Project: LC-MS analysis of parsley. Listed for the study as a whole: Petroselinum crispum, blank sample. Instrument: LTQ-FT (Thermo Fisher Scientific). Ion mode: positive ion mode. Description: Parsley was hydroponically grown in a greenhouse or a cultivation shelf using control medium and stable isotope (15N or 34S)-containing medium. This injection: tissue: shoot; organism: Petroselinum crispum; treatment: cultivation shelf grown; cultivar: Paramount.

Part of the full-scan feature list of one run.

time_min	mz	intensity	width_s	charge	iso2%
13.96	483.7218	6.1e4	16	-	-
13.96	674.4832	5.9e4	12	-	-
13.96	552.8970	5.7e4	12	-	-
13.96	921.4507	5.6e4	10	-	-
13.96	368.5877	5.2e4	12	-	-
13.96	615.7924	5.0e4	14	-	-
13.96	479.8513	4.9e4	14	-	-
13.96	398.2020	4.9e4	9	-	-
13.96	425.2943	4.7e4	9	-	-
13.96	564.7196	4.3e4	14	-	-
13.96	841.1264	4.2e4	16	-	-
13.96	519.9623	3.7e4	12	-	-
13.99	502.2127	1.3e5	7	-	-
13.99	386.2019	9.2e4	9	-	-
13.99	488.2335	7.9e4	12	-	-
13.99	546.1962	6.2e4	9	-	-
13.99	390.1393	6.1e4	11	-	-
13.99	460.7340	4.9e4	16	-	-
13.99	394.9148	4.9e4	16	-	-
14.02	423.0897	8.6e4	11	-	-
14.02	307.0787	7.0e4	10	-	-
14.02	609.2587	3.9e4	7	-	-
14.02	477.2175	3.7e4	5	-	-
14.02	368.5850	3.7e4	25	-	-
14.05	460.2022	3.7e4	13	-	-
14.08	614.2851	4.2e4	18	-	-
14.11	388.1810	3.8e4	23	-	-
14.17	237.0603	1.1e5	13	1	-
14.17	552.8968	6.3e4	11	-	-
14.17	322.1131	5.9e4	13	-	-
14.17	237.0592	4.8e4	9	1	-
14.17	512.1179	4.5e4	15	1	-
14.17	502.6346	4.3e4	10	-	-
14.20	614.3286	6.4e4	8	-	-
14.20	575.1814	4.5e4	15	1	-
14.20	592.2077	3.9e4	19	1	-
14.23	601.0694	3.8e4	20	-	-
14.27	242.9891	8.4e4	19	1	19
14.27	222.0607	3.9e4	14	-	-
14.30	564.1766	5.7e4	22	-	-
14.50	247.0565	4.7e4	12	1	17
14.50	382.0825	4.4e4	29	1	-
14.56	723.1955	5.8e4	27	-	-
14.56	605.1375	4.2e4	21	1	-
14.60	388.1811	4.3e4	29	-	-
14.63	444.1562	8.3e4	16	1	-
14.63	455.1524	6.5e4	18	1	-
14.63	701.1535	4.9e4	39	-	-
14.66	247.0578	1.3e5	20	-	-
14.66	230.9890	5.8e4	9	-	-
14.66	691.1090	5.2e4	21	-	-
14.66	579.2494	4.0e4	40	1	-
14.66	340.1088	3.9e4	14	-	-
14.72	601.1375	7.8e4	47	-	-
14.76	573.1061	1.3e5	49	1	-
14.79	436.1220	4.2e4	18	-	-
14.82	614.3269	6.6e4	15	-	-
14.82	552.8959	5.6e4	22	-	-
14.82	589.0696	5.5e4	59	-	-
14.85	855.1695	1.2e5	40	-	-
14.85	552.8804	5.3e4	26	-	-
14.85	209.1016	4.5e4	43	-	-
14.89	617.1139	1.0e5	44	-	-
14.89	614.3177	7.9e4	29	-	-
14.89	691.0992	6.5e4	18	-	-
14.89	325.1128	3.7e4	34	-	-
14.92	210.0594	4.1e4	14	-	-
14.92	612.1294	3.8e4	14	-	-
14.95	371.1546	8.2e4	94	-	-
14.95	409.0192	6.6e4	36	1	-
14.95	437.9726	4.9e4	36	-	-
14.95	691.0904	4.5e4	12	-	-
14.99	210.0608	9.3e4	18	-	-
14.99	418.1553	8.0e4	38	1	-
14.99	438.9804	6.1e4	34	1	-
14.99	524.1019	5.2e4	18	1	-
14.99	614.2936	5.0e4	12	-	-
14.99	516.1158	4.0e4	24	-	-
14.99	628.1489	3.9e4	26	2	-
15.02	210.0600	5.8e4	20	-	-
15.02	402.0877	4.1e4	18	-	-
15.02	502.6217	3.9e4	51	-	-
15.06	620.1630	5.2e4	34	2	-
15.06	732.1965	4.7e4	32	-	-
15.09	614.3276	8.1e4	16	-	-
15.09	552.8962	7.1e4	14	-	-
15.13	210.0608	9.2e4	12	-	-
15.13	325.1129	3.9e4	12	-	-
15.16	532.6375	9.6e4	40	-	-
15.16	439.0847	8.8e4	51	1	11
15.16	646.0673	5.5e4	40	-	-
15.16	614.2993	4.8e4	10	-	-
15.16	418.1998	4.5e4	84	-	-
15.16	856.1728	4.4e4	38	-	-
15.16	552.1769	4.4e4	47	1	-
15.19	360.1498	1.3e5	102	-	-
15.22	209.1019	5.8e4	24	-	-
15.25	691.0977	5.1e4	32	-	-
15.25	436.1222	4.9e4	27	2	-
15.25	325.1128	4.1e4	20	1	-
15.35	226.1284	5.8e4	59	-	-
15.39	614.3174	6.4e4	21	-	-
15.39	552.8882	5.5e4	23	-	-
15.39	209.1018	5.2e4	12	-	-
15.48	247.0574	1.2e5	23	1	-
15.48	614.3056	6.9e4	18	-	-
15.48	552.8794	5.8e4	36	-	-
15.51	340.1087	6.8e4	24	2	-
15.51	552.8728	6.0e4	10	-	-
15.51	691.0883	5.7e4	16	-	-
15.55	540.2173	4.7e4	44	2	-
15.55	502.6150	4.2e4	19	-	-
15.55	549.2057	4.1e4	51	2	-
15.58	209.1018	5.0e4	8	1	-
15.58	614.2973	4.7e4	12	-	-
15.68	226.1285	6.0e4	43	1	-
15.68	441.1546	3.8e4	36	1	40
15.73	247.0578	1.3e5	35	-	-
15.73	209.1017	5.3e4	25	-	-
15.76	455.1523	7.6e4	58	1	9
15.76	614.3201	5.4e4	11	-	-
15.76	552.8898	4.7e4	11	-	-
15.76	691.1085	4.4e4	16	-	-
15.82	614.3373	4.5e4	26	-	-
15.92	552.8867	4.4e4	10	-	-
15.96	511.1669	5.2e4	59	2	-
15.96	614.3218	5.1e4	24	-	-
16.06	605.1372	7.9e4	71	-	-
16.06	614.3308	4.0e4	14	-	-
16.13	226.1285	4.7e4	16	1	-
16.26	397.0425	4.6e4	103	-	-
16.36	739.1584	4.5e4	60	-	-
16.39	360.1497	4.3e4	67	-	-
16.46	501.1027	5.0e4	57	-	-
16.49	531.0640	5.0e4	55	1	-
16.56	247.0576	4.9e4	16	-	-
18.25	522.2176	1.2e5	63	1	-
18.32	719.2365	1.1e5	138	1	7
18.39	698.3067	6.0e4	81	1	11
19.10	470.2228	5.8e4	54	1	-
20.25	607.2078	1.1e5	7	-	-
20.28	606.2173	1.3e5	7	-	-
20.28	348.0702	1.1e5	7	-	-
20.28	621.1870	9.0e4	7	1	-
20.28	517.7181	6.7e4	15	-	-
20.28	691.0913	6.4e4	11	-	-
20.28	650.2068	5.7e4	7	-	-
20.28	750.1868	4.7e4	5	-	-
20.28	673.2218	4.7e4	13	-	-
20.28	638.2134	4.6e4	9	-	-
20.28	747.0895	4.3e4	15	-	-
20.28	502.6164	4.2e4	9	-	-
20.28	789.8151	4.1e4	7	-	-
20.28	563.8343	3.7e4	15	-	-
20.31	500.1178	1.3e5	7	-	-
20.31	604.2015	1.2e5	9	1	-
20.31	512.1178	8.3e4	5	-	-
20.31	614.3049	7.0e4	11	-	-
20.31	964.8255	6.8e4	15	-	-
20.31	962.2454	6.8e4	15	-	-
20.31	552.8761	6.4e4	11	-	-
20.31	959.6792	4.5e4	15	-	-
20.31	519.2120	4.3e4	15	2	-
20.31	967.4195	4.3e4	15	-	-
20.31	1120.6130	3.9e4	19	-	-
20.34	210.0608	3.7e4	7	-	-
20.37	647.0749	4.7e4	9	1	-
20.37	438.9804	4.3e4	9	-	-
20.37	437.9725	4.3e4	9	-	-
20.40	550.1973	5.7e4	17	1	-
20.43	614.3134	4.1e4	27	-	-
20.47	571.1266	5.4e4	19	1	-
20.80	472.2386	6.8e4	45	-	-
21.01	613.1588	3.8e4	19	1	11
21.04	307.0831	6.8e4	21	2	-
21.25	226.1283	3.9e4	8	-	-
21.29	614.3350	5.7e4	20	-	-
21.29	552.9040	5.4e4	22	-	-
21.29	691.1245	5.0e4	20	-	-
21.35	402.1605	1.1e5	20	1	-
21.35	226.1281	9.9e4	16	-	-
21.35	441.1546	7.8e4	39	1	23
21.35	742.2973	5.8e4	20	1	-
21.35	552.8947	5.6e4	8	-	-
21.35	226.1274	5.2e4	8	-	-
21.35	423.0898	5.2e4	16	-	-
21.35	510.1774	4.5e4	16	2	-
21.39	247.0575	8.2e4	24	-	-
21.39	444.6579	7.8e4	28	-	-
21.39	340.1087	7.0e4	14	2	-
21.39	614.2989	5.6e4	10	-	-
21.39	455.1524	5.0e4	30	1	-
21.39	547.2053	3.7e4	30	-	-
21.42	533.2229	1.2e5	32	2	-
21.42	209.1010	8.7e4	12	1	-
21.42	593.2285	4.2e4	18	1	-
21.42	644.7662	3.9e4	24	-	-
21.45	209.1014	1.4e5	30	1	-
21.45	325.1128	1.3e5	24	1	-
21.45	678.2029	6.8e4	39	1	-
21.45	562.9520	6.6e4	43	-	-
21.45	1120.6135	4.8e4	39	-	-
21.45	1124.1135	4.4e4	39	-	-
21.45	560.3229	4.3e4	43	-	-
21.45	549.2387	4.1e4	38	-	-
21.45	1127.6349	4.1e4	41	-	-
21.45	741.3163	3.7e4	26	1	-
21.45	502.6426	3.7e4	22	-	-
21.45	1122.3610	3.6e4	36	-	-
21.48	226.1284	1.1e5	8	1	-
21.48	614.3421	7.5e4	12	-	-
21.48	808.3626	5.6e4	28	-	-
21.48	443.6522	5.0e4	30	1	-
21.52	637.2701	7.3e4	30	2	-
21.52	644.2645	6.5e4	28	-	-
21.52	738.6626	5.1e4	26	3	-
21.52	750.2044	4.9e4	36	-	-
21.52	651.7466	4.6e4	28	2	-
21.52	747.0901	4.1e4	39	-	-
21.52	748.6438	3.6e4	36	-	-
21.56	540.2173	1.3e5	28	2	-
21.56	247.0578	9.6e4	18	-	-
21.56	307.0789	8.2e4	24	1	10
21.56	614.3061	7.9e4	18	-	-
21.56	552.8777	7.0e4	25	-	-
21.56	691.0884	6.8e4	14	-	-
21.56	439.1784	6.7e4	32	-	-
21.56	417.1895	6.5e4	18	1	-
21.56	649.2491	5.1e4	34	-	-
21.56	434.2230	4.6e4	24	-	-
21.56	833.3850	4.3e4	20	1	-
21.56	502.6155	4.2e4	16	-	-
21.56	286.1496	3.9e4	12	-	-
21.56	677.0208	3.6e4	36	-	-
21.59	517.7183	6.3e4	41	-	-
21.59	436.1699	6.1e4	32	-	-
21.59	843.0972	5.5e4	39	-	-
21.59	561.1965	5.3e4	39	-	-
21.59	673.2220	4.8e4	36	-	-
21.59	808.0281	4.4e4	28	-	-
21.59	519.2119	3.8e4	43	-	-
21.63	470.1080	1.3e5	39	1	-
21.63	340.1087	9.7e4	16	2	-
21.63	967.4183	4.5e4	41	-	-
21.63	614.7397	4.3e4	41	-	-
21.63	552.8685	4.2e4	16	-	-
21.66	691.1037	5.2e4	23	-	-
21.69	614.3140	6.6e4	22	-	-
21.69	552.8851	5.7e4	24	-	-
21.69	502.6229	3.6e4	30	-	-
21.73	510.1773	5.1e4	22	2	-
21.76	359.1739	4.0e4	39	-	-
21.83	691.1141	3.9e4	14	-	-
21.99	614.3340	3.6e4	24	-	-
22.72	720.2402	3.9e4	92	1	-
22.84	703.2625	4.6e4	84	1	11
22.91	719.2366	1.2e5	94	-	-
23.15	728.3181	6.6e4	14	1	8
23.19	388.1811	6.9e4	14	1	-
23.19	409.1104	3.7e4	14	1	-
23.32	610.2913	4.6e4	17	1	-
23.32	631.2204	3.8e4	21	1	-
23.36	505.2487	7.7e4	14	1	-
23.43	384.2225	8.4e4	17	1	-
23.56	382.2068	5.2e4	15	1	-
23.77	623.2752	5.4e4	11	1	-
23.81	758.3285	1.1e5	13	1	8
23.81	409.1103	7.1e4	21	1	6
23.81	779.2574	5.7e4	19	1	-
24.01	420.1861	6.2e4	12	1	-
24.08	522.2177	5.4e4	16	1	-
24.57	472.2385	7.0e4	17	1	-
24.81	649.2181	4.6e4	12	1	-
24.91	728.3184	5.5e4	10	1	-
24.95	614.3262	3.8e4	14	-	-
24.98	703.2636	1.3e5	16	1	7
24.98	538.1725	8.0e4	16	2	-
24.98	734.1930	7.6e4	16	1	-
24.98	515.2813	6.2e4	12	1	-
24.98	1074.3307	6.1e4	14	1	20
24.98	363.1262	4.7e4	18	1	-
24.98	1045.3785	4.5e4	14	1	30
24.98	552.8800	4.4e4	23	-	-
24.98	959.6780	3.8e4	21	-	-
25.02	295.1024	1.4e5	12	1	-
25.02	265.0918	1.3e5	12	1	-
25.02	878.3096	1.1e5	12	2	-
25.02	549.2393	1.1e5	12	1	-
25.02	1038.4470	1.0e5	12	1	16
25.02	681.2818	1.0e5	12	1	-
25.02	708.2411	8.7e4	14	2	-
25.02	737.2718	8.2e4	8	1	-
25.02	341.1442	8.0e4	12	-	-
25.02	813.3243	6.4e4	12	1	-
25.02	830.3509	6.2e4	10	1	-
25.02	614.2880	6.0e4	8	-	-
25.02	1047.8759	5.5e4	12	2	-
25.02	691.0698	5.3e4	8	-	-
25.02	552.8618	5.3e4	8	-	-
25.02	427.1448	5.2e4	12	1	-
25.02	705.2399	5.1e4	16	1	23
25.02	877.8059	4.7e4	12	-	-
25.02	490.2134	4.7e4	10	-	-
25.02	259.0812	4.1e4	16	-	-
25.02	700.2555	4.0e4	16	2	-
25.02	962.3938	3.9e4	10	-	-
25.05	386.2022	1.2e5	16	1	-
25.05	614.3087	5.2e4	21	-	-
25.05	691.0967	4.5e4	21	-	-
25.05	878.2656	4.5e4	19	1	-
25.05	506.2234	3.9e4	18	-	-
25.05	530.1864	3.7e4	12	-	-
25.08	663.1981	7.3e4	12	1	-
25.08	614.3142	5.4e4	18	-	-
25.15	654.2813	5.2e4	16	-	-
25.43	314.1443	5.1e4	39	1	-
25.54	383.1445	4.0e4	12	1	-
25.57	416.1759	6.9e4	31	1	-
25.57	462.1603	4.4e4	12	1	-
25.98	481.1053	4.5e4	13	1	9
26.19	297.1177	3.8e4	8	-	-
26.23	314.1444	9.6e4	13	1	-
26.23	614.3103	5.0e4	20	-	-
26.26	691.0963	4.0e4	24	-	-
26.33	416.1761	1.3e5	12	1	-
26.33	382.2069	5.5e4	16	1	-
26.33	568.2619	5.5e4	14	2	-
26.33	339.0921	5.1e4	14	-	-
26.33	614.2955	4.8e4	14	-	-
26.33	575.2563	4.4e4	14	2	-
26.33	552.8670	4.1e4	12	-	-
26.33	691.0797	4.1e4	10	-	-
26.37	472.1875	8.0e4	16	1	-
26.37	582.7387	6.8e4	16	-	-
26.37	621.2600	3.9e4	10	1	-
26.40	552.8861	4.2e4	12	-	-
26.56	300.1652	7.7e4	22	1	-
26.60	328.1965	6.3e4	24	1	-
26.60	305.1206	5.3e4	22	1	-
26.66	321.0945	1.1e5	30	-	-
26.66	540.1428	4.0e4	14	-	-
26.70	239.0583	5.4e4	14	-	-
26.70	223.1166	3.9e4	34	-	-
26.73	679.8175	3.9e4	6	2	-
26.77	691.1015	5.2e4	17	-	-
26.77	552.8855	5.0e4	23	-	-
26.77	691.2961	4.9e4	19	1	-
26.80	575.2564	1.4e5	15	2	-
26.80	385.1703	1.1e5	15	1	-
26.80	361.1323	8.0e4	21	1	-
26.80	679.3173	7.6e4	15	2	-
26.80	464.2014	7.4e4	19	2	-
26.80	693.7935	7.1e4	15	2	-
26.80	350.0903	7.0e4	15	1	-
26.80	614.3327	6.0e4	17	-	-
26.80	325.1128	4.7e4	17	-	-
26.80	240.1442	4.4e4	17	-	-
26.80	280.1388	3.9e4	11	-	-
26.80	747.0881	3.7e4	55	-	-
26.84	568.2622	1.4e5	17	2	-
26.84	223.1176	1.2e5	14	1	-
26.84	469.1859	1.1e5	21	1	19
26.84	720.2499	7.7e4	19	1	-
26.84	223.1170	7.3e4	22	1	-
26.84	686.3115	7.1e4	15	2	-
26.84	614.3225	6.2e4	22	-	-
26.84	552.8928	5.5e4	28	-	-
26.84	691.1140	5.4e4	15	-	-
26.84	552.9016	4.8e4	19	-	-
26.84	382.2069	4.6e4	20	-	-
26.84	1120.6103	4.6e4	25	-	-
26.84	959.6769	4.5e4	30	-	-
26.84	1127.6378	4.1e4	25	-	-
26.84	967.4217	4.0e4	53	-	-
26.84	673.2209	4.0e4	57	-	-
26.84	859.4171	3.9e4	13	3	-
26.84	785.3817	3.9e4	13	3	-
26.84	805.3522	3.8e4	15	2	-
26.87	471.6836	6.1e4	17	-	-
26.87	561.1956	4.9e4	53	-	-
26.87	1124.1132	4.0e4	25	-	-
27.04	564.1334	3.8e4	14	1	-
27.07	321.0944	1.2e5	18	1	7
27.07	305.1205	5.3e4	16	-	-
27.10	300.1652	1.2e5	16	1	-
27.10	328.1964	8.3e4	18	1	-
27.10	603.2254	7.7e4	12	1	-
27.10	448.2174	5.3e4	18	1	-
27.34	495.1108	6.4e4	20	1	-
27.34	614.3205	3.6e4	14	-	-
27.38	411.1131	1.4e5	23	1	3
27.38	622.2337	5.5e4	23	1	-
27.45	312.1288	5.5e4	17	1	-
27.72	552.8654	4.1e4	10	-	-
27.75	527.1060	5.4e4	48	1	-
27.82	487.2022	1.2e5	15	1	-
27.82	619.2444	8.3e4	15	1	-
27.82	736.2709	6.3e4	13	2	-
27.82	577.2705	5.8e4	15	-	-
27.82	913.3482	5.5e4	11	2	-
